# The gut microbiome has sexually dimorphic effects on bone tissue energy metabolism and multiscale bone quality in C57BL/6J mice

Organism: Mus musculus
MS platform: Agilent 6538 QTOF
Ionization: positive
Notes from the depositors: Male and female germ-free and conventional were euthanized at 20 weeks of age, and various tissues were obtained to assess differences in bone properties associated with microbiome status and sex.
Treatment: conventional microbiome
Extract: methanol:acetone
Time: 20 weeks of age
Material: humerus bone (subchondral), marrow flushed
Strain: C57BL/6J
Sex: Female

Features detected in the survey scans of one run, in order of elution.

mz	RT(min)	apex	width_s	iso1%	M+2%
226.173	5.48	2.1e3	22	-	-
372.735	5.48	2.0e3	25	-	-
124.540	5.48	1.6e3	14	-	-
107.965	5.50	5.4e3	60	-	-
124.400	5.50	2.4e3	12	-	-
464.308	5.55	4.3e3	14	-	-
142.945	5.55	2.1e3	18	-	-
116.102	5.55	2.0e3	12	-	-
124.485	5.55	1.9e3	14	-	-
240.235	5.55	1.8e3	12	-	-
124.280	5.57	3.5e3	11	-	-
488.306	5.57	2.9e3	11	-	-
937.488	5.59	3.4e3	5	-	-
122.903	5.59	3.1e3	27	-	-
944.592	5.59	2.7e3	5	-	-
482.253	5.59	2.6e3	7	-	-
483.790	5.62	6.4e3	7	-	-
570.247	5.62	3.9e3	14	-	-
361.269	5.62	3.0e3	7	-	-
916.560	5.62	3.0e3	5	-	-
385.267	5.62	2.6e3	8	-	-
314.773	5.62	2.6e3	16	-	-
528.302	5.64	6.8e3	11	-	-
461.263	5.64	6.4e3	10	-	-
530.319	5.64	5.9e3	8	-	-
341.299	5.64	3.1e3	10	-	-
546.246	5.64	3.0e3	8	-	-
430.692	5.64	2.3e3	26	-	-
452.165	5.66	4.9e3	10	-	-
120.907	5.66	4.4e3	33	-	-
124.299	5.68	3.4e3	16	-	-
500.267	5.71	3.4e3	5	-	-
126.961	5.71	2.9e3	8	-	-
254.821	5.75	6.1e3	59	-	-
933.532	5.75	4.7e3	12	-	-
651.526	5.75	3.0e3	10	-	-
476.269	5.77	5.4e3	11	-	-
460.262	5.77	5.0e3	16	-	-
124.462	5.77	2.6e3	11	-	-
498.247	5.77	2.6e3	10	-	-
931.515	5.80	6.7e3	15	70	-
989.473	5.80	2.6e3	7	-	-
137.962	5.82	4.4e3	64	-	-
217.103	5.82	2.9e3	29	-	-
935.545	5.82	2.1e3	7	-	-
505.805	5.84	6.4e3	7	-	-
965.539	5.84	6.2e3	8	56	-
124.218	5.84	4.4e3	14	-	-
124.249	5.84	4.0e3	23	-	-
124.357	5.84	3.2e3	15	-	-
283.833	5.84	2.1e3	12	-	-
907.521	5.84	2.1e3	7	-	-
493.105	5.87	5.2e3	11	-	-
124.272	5.87	4.0e3	19	-	-
468.341	5.87	3.5e3	8	-	-
124.431	5.87	2.3e3	10	-	-
440.308	5.89	4.9e3	7	-	-
603.523	5.89	3.3e3	7	-	-
885.538	5.89	3.2e3	7	-	-
369.265	5.91	3.7e3	5	-	-
611.039	5.91	3.6e3	14	-	-
124.338	5.91	3.1e3	7	-	-
489.113	5.93	6.9e3	15	-	-
511.098	5.93	5.2e3	8	-	-
923.294	5.93	3.8e3	5	-	-
166.128	5.96	7.1e3	45	-	-
914.531	5.98	6.5e3	7	-	-
124.268	6.00	4.2e3	15	-	-
778.526	6.07	6.8e3	5	-	-
124.183	6.14	6.9e3	14	-	-
123.135	6.27	5.0e3	26	-	-
124.229	6.27	4.3e3	22	-	-
909.534	6.30	3.5e3	15	-	-
125.134	6.30	3.4e3	16	-	-
124.361	6.30	3.0e3	16	-	-
875.558	6.32	5.7e3	5	-	-
139.117	6.32	4.7e3	22	-	-
130.155	6.32	2.8e3	12	-	-
120.907	6.34	6.3e3	25	-	-
254.821	6.34	2.7e3	12	-	-
124.435	6.34	2.2e3	7	-	-
217.103	6.37	3.3e3	7	-	-
138.150	6.37	2.2e3	12	-	-
122.141	6.37	2.2e3	10	-	-
137.962	6.39	6.1e3	23	-	-
256.818	6.41	3.8e3	14	-	-
162.123	6.41	3.6e3	15	-	-
137.917	6.41	3.3e3	8	-	-
226.158	6.41	2.7e3	11	-	-
141.933	6.41	2.5e3	14	-	-
121.086	6.43	2.7e3	7	-	-
1221.976	6.43	1.4e3	7	-	-
150.123	6.46	6.6e3	79	-	-
118.907	6.46	3.2e3	8	-	-
460.262	6.46	3.2e3	16	-	-
122.903	6.48	4.1e3	14	-	-
371.145	6.48	3.6e3	8	-	-
568.289	6.50	6.5e3	7	-	-
115.960	6.50	4.2e3	18	-	-
126.089	6.52	4.3e3	18	-	-
